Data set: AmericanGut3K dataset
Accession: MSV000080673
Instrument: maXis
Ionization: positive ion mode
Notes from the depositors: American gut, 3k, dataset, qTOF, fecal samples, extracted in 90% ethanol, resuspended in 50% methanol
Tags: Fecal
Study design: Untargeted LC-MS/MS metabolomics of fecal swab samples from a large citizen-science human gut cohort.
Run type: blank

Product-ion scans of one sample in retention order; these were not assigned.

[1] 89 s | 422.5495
117.9868=33, 131.0007=45, 149.0113=23, 151.0137=24, 165.0334=23
167.0238=100, 168.0263=28, 186.0347=39, 195.1227=28, 206.8753=38
210.9136=24, 230.9675=23, 245.9423=45, 247.9390=28, 265.9475=25
270.9147=36, 273.9197=37, 274.9077=26, 307.0031=48, 327.9610=23
330.9704=59, 332.7668=38, 332.9456=40, 336.9486=23, 340.8852=30
341.3396=47, 346.9016=39, 359.4377=29, 371.9655=22, 373.9503=24
378.2493=29, 378.8262=36, 385.0193=36, 386.0198=51, 396.9467=25
413.9746=32

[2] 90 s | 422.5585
98.9758=19, 100.9950=25, 116.9861=29, 131.0016=29, 149.0123=30
167.0258=76, 174.9136=15, 188.0645=18, 189.0114=18, 206.9668=20
225.0039=28, 241.9486=21, 245.9346=31, 247.9220=26, 254.9214=20
287.9500=33, 288.9348=15, 318.9650=27, 375.9518=26, 376.4427=23
376.4628=35, 377.0154=100, 381.9413=18, 388.0943=19, 396.9585=18
397.0273=54, 400.2485=15, 413.9699=24, 416.9507=22, 417.0291=31

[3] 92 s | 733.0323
115.0369=7, 131.0018=33, 148.8891=6, 149.0135=14, 167.0232=14
247.9307=5, 248.9165=5, 269.7718=7, 333.1532=5, 353.9583=8
375.9007=5, 377.0182=24, 379.0331=7, 385.7463=6, 386.0239=6
413.9777=7, 415.9916=6, 423.0497=5, 435.2119=6, 443.7991=6
455.9858=7, 508.5060=6, 520.0193=6, 521.9993=7, 539.9990=13
602.0353=10, 622.0354=100, 623.0369=19, 624.0530=6, 641.0031=7
641.4990=5, 643.0085=5, 644.0079=86, 645.0151=8, 649.9834=5
687.1119=6

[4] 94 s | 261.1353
131.0002=9, 151.0085=8, 158.9311=5, 167.0213=7, 184.9897=12
187.0326=10, 187.9891=7, 203.0022=6, 218.9536=9, 223.0519=22
261.1319=100

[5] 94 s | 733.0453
115.0356=10, 131.0006=9, 132.0047=5, 149.0133=12, 167.0071=4
167.0255=20, 223.0471=5, 309.9539=4, 328.9962=5, 349.0035=4
368.9356=5, 373.9564=3, 377.0145=39, 377.1406=6, 378.0128=4
384.0182=5, 386.0191=5, 388.9590=4, 396.9377=3, 432.0117=5
435.9844=4, 455.9848=5, 478.8419=3, 558.0060=5, 602.0321=11
622.0278=100, 623.0226=8, 624.0323=4, 624.9898=5, 627.9390=4
641.0051=7, 641.5099=4, 644.0139=52, 645.0096=10, 650.0457=7
731.4664=4

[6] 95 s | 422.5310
79.0536=16, 100.9897=10, 112.9940=37, 116.9846=26, 122.0018=12
123.9975=17, 131.0004=23, 149.0115=100, 160.9568=10, 167.0242=48
191.0230=15, 199.9133=12, 212.9192=13, 215.1897=14, 221.0646=11
237.9508=11, 243.9426=11, 245.9327=16, 246.9162=12, 247.9259=13
250.9742=24, 293.0736=16, 310.7975=10, 311.9496=10, 321.0141=11
327.9978=13, 331.9510=27, 333.9394=13, 377.0156=78, 377.1401=12
378.0109=10, 386.0219=25, 391.9763=13, 393.9728=18, 399.0915=13
418.8365=17

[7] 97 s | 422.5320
112.9921=24, 117.0900=14, 131.0008=40, 147.9539=16, 149.0139=34
167.0235=100, 209.9511=15, 210.9198=15, 212.9152=19, 237.0193=10
247.9312=12, 263.9767=11, 266.9829=18, 286.8825=16, 287.9418=11
288.9135=15, 294.8752=10, 307.9479=11, 330.8549=10, 349.9657=20
351.9465=13, 356.1955=11, 363.2028=12, 366.8450=9, 375.9898=13
376.1068=12, 376.4129=25, 376.6976=16, 376.7510=13, 376.8971=13
377.0197=56, 386.0097=13, 393.9751=13, 394.9784=9, 397.0348=27
409.9859=12

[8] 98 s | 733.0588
113.1172=6, 118.9893=7, 124.8683=6, 130.9985=18, 149.0115=38
150.0153=11, 164.9587=6, 177.0451=5, 223.0593=6, 245.9398=5
274.9327=8, 286.9366=7, 331.9547=5, 376.4582=8, 376.7180=6
377.0177=52, 378.8603=6, 386.0216=16, 397.0341=10, 414.8592=6
435.9871=6, 454.7589=6, 475.9550=6, 477.9838=9, 500.0000=10
537.9182=6, 583.3233=7, 602.0286=6, 603.9666=6, 621.9430=9
622.0289=100, 622.9878=11, 623.0364=15, 641.0000=12, 644.0079=47
645.0198=9

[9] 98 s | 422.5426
80.9441=17, 86.9749=19, 98.9780=23, 99.9716=21, 120.9966=21
131.0052=17, 149.0131=98, 153.0061=23, 167.0234=94, 260.9222=23
269.9380=20, 272.0446=19, 274.0707=17, 274.9224=20, 285.9862=19
286.9395=22, 288.9344=25, 330.9334=16, 331.9495=21, 353.0393=25
354.8856=24, 356.1873=21, 373.9668=21, 377.0128=100, 385.4460=16
386.0155=56, 387.4698=21, 391.9613=16, 394.9683=22, 404.0624=18
407.3250=27, 410.1222=32

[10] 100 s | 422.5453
112.9911=27, 131.0036=24, 144.9778=9, 149.0123=100, 158.9278=13
167.0244=67, 185.0333=25, 190.1174=25, 195.1207=15, 223.0433=11
246.9200=21, 268.9879=13, 269.9409=9, 277.9225=11, 278.9286=11
285.9561=10, 287.9536=16, 291.9360=12, 312.9590=18, 317.9934=12
322.9220=12, 331.9634=20, 332.0195=12, 333.9379=11, 346.0302=11
355.9583=10, 376.7288=25, 376.8062=16, 377.0208=64, 384.1625=14
384.9980=11, 385.4319=17, 386.0205=52, 393.9828=13, 413.9699=15
417.9651=12

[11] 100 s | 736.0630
131.0076=11, 149.0102=19, 151.0210=6, 167.0285=16, 245.9279=5
247.9397=9, 269.9344=5, 287.9463=6, 331.9317=5, 340.9900=7
365.9263=6, 377.0193=34, 385.4683=6, 386.0219=17, 387.4728=7
397.0257=10, 423.0504=5, 475.9955=9, 517.9938=8, 540.0010=9
558.0182=6, 562.0076=6, 580.4982=9, 602.0203=22, 621.9749=10
622.0275=100, 623.0338=27, 624.0305=6, 641.0034=15, 641.5222=6
642.7712=7, 643.7536=5, 644.0179=36, 644.9803=6, 645.0187=11
650.0234=5

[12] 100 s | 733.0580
79.0905=6, 86.9754=6, 113.1098=9, 115.0366=8, 130.9988=16
134.9951=5, 149.0093=25, 151.0169=4, 167.0212=32, 204.9712=7
269.9364=7, 285.9557=8, 309.9500=6, 313.9380=6, 329.9761=5
330.9413=5, 340.0110=5, 355.1370=6, 372.8475=12, 377.0178=25
386.0198=13, 395.9570=7, 397.0360=9, 416.9597=5, 455.9847=8
457.9800=7, 540.0022=8, 540.0385=4, 558.0189=5, 602.0248=18
622.0282=100, 623.0480=5, 641.0071=6, 644.0129=26, 652.5209=8
682.9749=5

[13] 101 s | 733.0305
115.0339=7, 131.0011=11, 149.0115=31, 167.0224=11, 218.8717=7
223.0490=10, 248.1059=7, 284.9787=5, 294.9401=4, 329.9606=5
331.9615=5, 334.1867=5, 376.7370=18, 376.9762=5, 377.0208=37
377.2401=8, 378.0131=8, 386.0123=10, 386.0772=6, 422.5104=9
423.0266=8, 423.9795=5, 436.8822=5, 514.8995=5, 540.0122=20
601.9695=5, 602.0187=23, 622.0316=100, 623.0376=10, 640.9622=10
641.0039=15, 641.9592=9, 643.8799=5, 644.0109=97, 645.0039=6
662.1761=5

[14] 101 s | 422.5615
112.9879=16, 131.0023=100, 132.0005=21, 149.0154=55, 150.0166=20
157.0012=16, 167.0198=62, 223.0508=21, 232.9263=13, 238.9684=12
241.9435=14, 245.9417=11, 246.9152=28, 268.8789=14, 275.9321=11
290.9287=27, 292.7979=13, 318.6949=14, 322.9490=13, 331.1166=20
332.9346=11, 338.9944=17, 345.0084=16, 349.0209=14, 354.9352=12
375.9688=18, 377.0225=60, 391.9709=14, 393.9654=17, 397.0289=13
413.9727=13, 415.0472=20, 415.9711=14, 420.9246=10

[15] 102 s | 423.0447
98.9739=14, 149.0122=82, 150.0151=32, 167.0223=30, 191.9605=13
204.8903=19, 223.0499=22, 228.9246=20, 238.9746=13, 248.9950=22
261.1460=25, 267.9426=18, 285.9252=16, 285.9544=33, 289.9437=24
296.9791=19, 308.9606=13, 309.9488=22, 316.9493=18, 317.9967=22
327.9893=15, 331.1432=13, 342.9436=16, 345.3633=15, 360.9586=13
376.3948=13, 376.7176=42, 377.0144=100, 378.2346=19, 386.0155=33
391.9316=15, 393.9668=17, 397.0378=42, 397.9736=23, 411.9799=17

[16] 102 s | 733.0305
130.9998=12, 149.0107=17, 167.0214=10, 189.0179=4, 229.0791=4
270.0075=6, 289.9513=5, 326.9454=4, 349.9594=5, 376.7471=8
376.9767=7, 377.0226=16, 377.7803=6, 379.0145=6, 386.0204=13
388.0280=4, 393.9750=8, 397.0282=12, 457.9789=8, 475.9810=4
481.9948=5, 528.8178=4, 530.8805=4, 541.9922=4, 558.0009=4
565.1657=6, 595.8523=5, 598.9974=4, 602.0287=13, 622.0315=100
623.0334=28, 624.0327=5, 644.0045=34, 645.0324=9, 678.9917=6
697.9826=4

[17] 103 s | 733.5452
113.0945=8, 115.0353=10, 131.0025=20, 149.0112=11, 167.0231=13
172.0306=7, 185.0325=6, 185.9483=5, 271.7324=6, 336.0273=5
368.8432=5, 371.9598=7, 376.7265=7, 376.9298=8, 377.0176=45
386.0233=12, 415.9807=8, 422.7253=5, 423.0490=5, 455.9987=7
475.9829=6, 477.9980=5, 499.9870=5, 533.9578=7, 540.0051=10
558.0347=7, 562.0210=10, 582.0240=10, 599.7277=6, 602.0333=12
602.4503=6, 622.0252=100, 623.0363=24, 641.0048=10, 644.0005=55
697.9960=8

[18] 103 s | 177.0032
84.9569=13, 88.9522=10, 117.0696=16, 119.0466=55, 131.0027=16
131.0566=22, 147.9870=12, 149.0095=43, 158.0136=22, 158.9569=11
167.0238=100, 172.9641=8, 175.0713=11

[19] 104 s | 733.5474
113.1047=3, 131.0011=33, 149.0104=35, 150.0170=4, 167.0246=10
172.0197=4, 228.0438=4, 231.0013=4, 352.9385=4, 373.9623=4
376.4056=5, 376.6927=4, 377.0186=44, 381.0078=4, 381.2790=4
386.0253=4, 397.0283=8, 415.9648=4, 421.0860=5, 423.0407=4
528.8365=4, 540.0237=12, 542.0065=6, 562.9916=5, 575.9568=3
587.0200=5, 602.0196=19, 603.0374=5, 612.9223=4, 622.0291=100
622.2321=5, 623.0305=9, 624.0370=4, 641.9989=4, 644.0123=53
645.0214=10

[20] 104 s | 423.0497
100.9911=18, 131.0057=17, 148.9698=18, 149.0146=45, 154.9610=14
156.9967=14, 167.0251=50, 167.9984=29, 185.0332=16, 190.9721=16
191.1837=17, 206.9757=16, 219.9507=17, 223.0507=16, 228.2096=18
229.0223=18, 241.9445=14, 243.9385=29, 246.9269=23, 250.8849=17
274.9259=16, 283.9519=14, 326.0664=21, 328.8966=14, 331.9526=18
351.9058=14, 362.2040=18, 363.1302=27, 375.9688=17, 376.7395=17
377.0169=100, 378.9582=14, 385.8723=18, 386.0222=38, 395.9738=18
415.9832=16

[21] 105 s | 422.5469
119.0006=33, 131.0017=57, 139.8867=12, 146.0295=16, 149.0148=59
151.0030=14, 167.0229=59, 196.9855=15, 246.9240=36, 247.0050=14
247.9317=38, 259.9481=20, 269.9326=27, 270.9252=15, 274.9272=17
285.9559=15, 288.9394=12, 300.9352=18, 307.1047=17, 321.0329=14
321.3099=14, 329.0341=25, 331.2069=20, 331.9450=19, 360.8654=14
376.7469=15, 377.0214=100, 377.2502=20, 378.7585=19, 380.3149=23
382.9467=13, 386.0213=77, 391.9690=25, 395.9347=14, 397.0368=41
413.9592=15

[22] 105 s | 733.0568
131.0048=10, 149.0126=20, 151.0171=4, 163.0651=4, 167.0227=8
223.0565=4, 241.9440=5, 311.9461=4, 330.9216=4, 364.8800=5
372.4138=4, 377.0185=39, 385.9457=4, 386.0195=15, 390.0089=6
393.9675=3, 477.9903=6, 501.0674=3, 520.0219=6, 522.0047=8
527.9332=3, 540.0090=6, 543.0087=3, 543.8861=3, 560.0247=4
585.8835=4, 602.0221=21, 603.0147=6, 622.0310=100, 622.9234=3
623.0339=14, 624.8920=3, 641.4825=3, 643.9561=3, 644.0160=10
666.4860=4

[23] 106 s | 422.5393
119.0005=13, 120.9973=18, 131.0052=28, 136.1168=9, 149.0118=47
167.0277=87, 185.0313=9, 208.9234=13, 214.9870=11, 223.0506=11
225.9321=11, 243.9464=20, 246.9810=12, 248.9798=11, 276.0715=10
284.1862=12, 285.9524=19, 287.9839=20, 292.9174=12, 307.8687=18
307.9497=21, 311.9455=12, 331.2191=14, 353.9572=16, 375.2239=13
375.6987=13, 376.0001=11, 376.2532=10, 376.4359=16, 377.0121=100
377.1206=12, 378.0083=13, 380.3914=13, 386.0312=15, 402.9733=11
413.9781=11

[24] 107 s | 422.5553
131.0024=51, 149.0146=67, 164.9565=14, 167.0211=61, 185.0312=11
208.9183=12, 225.9387=25, 226.9316=10, 241.9602=14, 245.9450=13
247.9272=15, 249.9313=11, 269.9386=18, 273.1422=15, 287.9440=22
292.9262=17, 295.0023=21, 307.9881=20, 321.1471=12, 337.0578=18
338.8384=17, 350.9716=11, 376.4014=11, 376.7009=11, 376.7431=17
377.0162=100, 386.0206=43, 391.9760=13, 396.8923=11, 397.0347=13
399.0344=14, 401.2538=17, 416.0211=11

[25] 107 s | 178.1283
88.0117=20, 91.0543=23, 92.0585=19, 100.9928=25, 116.9839=15
118.0841=29, 119.0496=100, 149.0099=58, 150.0141=37, 167.0263=48

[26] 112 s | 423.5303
86.9720=15, 100.9893=32, 112.9944=22, 131.0040=64, 149.0129=92
167.0237=90, 171.0163=21, 204.9752=22, 219.0004=23, 243.9311=16
246.9122=21, 269.9335=30, 287.9390=19, 289.8209=16, 317.9570=19
331.9562=64, 334.9382=17, 349.9672=15, 361.7931=22, 368.8917=28
377.0133=100, 378.0008=17, 378.0329=23, 385.2896=25, 386.0252=43
386.3044=15, 386.9207=16, 390.1271=18, 397.0333=22, 413.9822=32
415.9759=22

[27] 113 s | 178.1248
90.9457=4, 91.0523=9, 118.9474=5, 119.0498=22, 121.0631=5
131.0014=5, 132.1013=4, 132.9554=3, 149.0124=18, 167.0297=6
178.1218=100

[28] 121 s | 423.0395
98.9730=21, 116.9764=13, 131.0018=29, 148.0581=14, 149.0138=49
153.0058=13, 167.0248=46, 179.0984=11, 184.1427=11, 186.0089=14
209.9828=12, 227.9685=12, 234.2034=14, 239.1799=12, 247.9268=19
250.9779=11, 251.0338=16, 267.9444=27, 270.0086=14, 276.9853=11
280.9081=12, 285.9488=11, 286.9347=11, 289.0069=17, 290.8831=14
331.9620=21, 351.9583=14, 375.9686=21, 376.9591=23, 377.0129=100
377.2965=14, 379.9433=12, 386.0144=31, 393.9710=19, 397.0202=38
402.0859=10

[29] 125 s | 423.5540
86.9788=22, 134.9986=16, 149.0087=53, 167.0224=58, 168.0308=22
170.9717=16, 179.1140=19, 212.9108=22, 223.0525=22, 223.9704=22
224.9797=15, 228.8897=18, 228.9447=18, 265.9381=16, 269.9396=28
271.0883=17, 276.9911=17, 277.1259=17, 286.9253=19, 295.0066=16
298.9312=18, 303.9601=15, 309.0000=16, 309.9544=42, 311.1858=18
311.9456=19, 327.9802=19, 331.9595=36, 333.1277=16, 351.9625=21
376.4610=21, 377.0201=100, 377.2820=22, 377.8333=18, 386.0251=16
398.8423=16

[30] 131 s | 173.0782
99.0195=9, 115.0750=7, 122.0277=15, 150.0133=13, 173.0790=100

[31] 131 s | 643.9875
85.0318=42, 241.0796=25, 242.9927=30, 245.0130=52, 272.8455=42
274.9277=30, 283.0155=27, 292.9795=33, 314.9362=37, 328.0078=42
336.9858=39, 343.0180=25, 413.2531=40, 438.0965=45, 455.9976=30
464.9579=28, 488.9783=28, 495.3065=33, 498.5753=48, 512.5645=27
533.4111=48, 549.0312=31, 568.8248=48, 569.8510=72, 597.0654=37
598.2142=37, 602.0260=100, 612.6588=36, 641.0152=30

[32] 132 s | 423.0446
98.9777=10, 131.0006=38, 135.0232=10, 149.0125=43, 167.0234=80
171.0146=11, 184.9718=16, 210.9226=10, 223.0452=11, 232.9890=10
241.9139=9, 243.9374=27, 246.9234=12, 264.9354=9, 272.9520=15
272.9804=11, 288.9329=12, 289.9799=14, 307.1068=12, 308.9291=11
320.0724=18, 331.9467=13, 335.9418=10, 371.9698=19, 375.2245=12
376.6667=20, 377.0142=100, 380.3567=11, 380.4437=11, 386.0206=11
395.8778=9, 395.9548=17, 397.0043=10, 412.8111=17

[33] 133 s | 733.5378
112.9953=8, 115.0366=13, 131.0020=14, 149.0120=35, 169.0157=5
223.0460=6, 227.9332=6, 248.9215=7, 263.0127=5, 273.0149=5
283.9563=5, 309.9606=7, 323.3441=5, 352.9391=5, 377.0177=33
378.0216=6, 386.0083=11, 415.9756=8, 423.0404=15, 475.9995=5
514.9950=5, 521.8654=5, 540.0038=9, 542.0093=7, 562.0016=6
562.0865=6, 590.3468=8, 602.0167=14, 622.0282=100, 623.0208=9
638.8442=7, 641.0043=21, 641.5157=6, 644.0118=40, 669.6872=5
677.9962=5

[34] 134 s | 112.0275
92.8958=6, 92.9501=6, 93.0202=100, 94.0235=6, 99.0202=29
112.0261=37

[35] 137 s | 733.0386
113.1032=5, 130.9991=11, 143.9821=4, 149.0141=53, 167.0231=19
246.9644=4, 260.0290=5, 331.9526=6, 349.0055=4, 353.9605=4
363.9409=5, 366.7509=7, 376.7288=7, 377.0182=39, 379.0029=5
379.8234=4, 380.4333=5, 382.1525=5, 384.8968=4, 386.0391=4
387.0256=5, 456.8998=4, 505.0336=4, 540.0046=16, 542.0093=8
550.7411=6, 563.0337=4, 582.0145=13, 602.0238=22, 622.0252=100
623.0369=17, 641.0103=13, 641.4965=4, 644.0127=18, 697.9850=5
705.9790=5

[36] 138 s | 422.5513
98.9718=13, 112.9908=11, 131.0046=28, 149.0121=67, 167.0219=72
168.0236=12, 169.0193=12, 171.0619=13, 216.9643=10, 230.9301=14
243.9365=16, 247.9314=22, 265.9451=21, 268.9243=10, 274.9401=15
284.9674=16, 287.9443=10, 289.9490=11, 290.9840=11, 298.9954=17
301.7610=22, 311.9418=13, 317.9879=10, 331.9571=13, 332.9549=11
349.0026=13, 375.7870=13, 376.1420=16, 377.0135=100, 386.0273=61
393.2032=15, 395.9560=11, 397.0225=11, 415.9727=11, 417.0166=12
417.9740=15

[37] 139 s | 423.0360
112.9908=16, 131.0005=59, 149.0136=83, 151.0189=15, 157.0052=21
167.0253=86, 212.9121=16, 216.9813=18, 245.9357=12, 247.9321=14
265.8956=14, 268.9878=17, 293.9296=22, 294.9708=13, 295.1782=19
301.0840=19, 313.9338=16, 317.9940=20, 328.9994=13, 330.9827=17
331.9508=26, 374.9583=12, 375.2300=22, 376.6744=25, 376.7599=36
377.0131=100, 379.0243=13, 384.9769=15, 386.0239=38, 391.9879=13
413.9855=26, 415.9822=14

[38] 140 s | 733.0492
131.0031=13, 146.1735=6, 149.0123=42, 167.0224=26, 185.0401=7
192.1266=7, 245.9371=8, 286.8675=6, 327.9036=7, 331.0093=7
339.0024=5, 351.9643=5, 377.0173=30, 378.0190=6, 385.9376=6
386.0235=20, 393.9819=7, 394.9688=6, 397.0278=11, 415.9770=7
423.0383=9, 485.9872=6, 494.9466=5, 540.0156=12, 562.0139=6
582.0193=9, 590.8953=6, 622.0275=100, 622.7344=5, 623.0438=10
641.5247=7, 644.0096=31, 650.0186=6, 676.7500=5, 677.9642=8
699.0239=7

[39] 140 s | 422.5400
100.9915=28, 119.0046=16, 131.0031=71, 132.0067=16, 149.0144=100
157.9780=19, 167.0240=77, 185.0336=24, 185.9799=22, 227.2220=16
229.9830=16, 232.9261=17, 241.9441=26, 247.9327=18, 250.9713=18
264.9276=24, 267.9487=25, 269.9193=19, 308.7184=18, 318.6862=19
329.9590=27, 330.9439=17, 339.0026=17, 352.9557=16, 372.9664=16
376.2238=20, 377.0208=67, 378.0128=21, 381.2086=17, 382.9810=16
386.0269=27, 387.1163=24, 393.9682=16, 395.0125=17, 397.0349=38
420.0891=21

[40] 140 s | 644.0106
234.8929=8, 241.9438=9, 248.1108=7, 285.9395=7, 330.0581=7
330.7837=7, 384.9220=9, 443.4583=6, 451.5125=11, 473.8900=7
528.7263=8, 530.3770=8, 532.0479=12, 533.8848=9, 544.9165=6
550.9929=8, 561.7919=6, 571.8839=6, 602.0276=8, 622.0251=7
641.0190=18, 644.0095=100
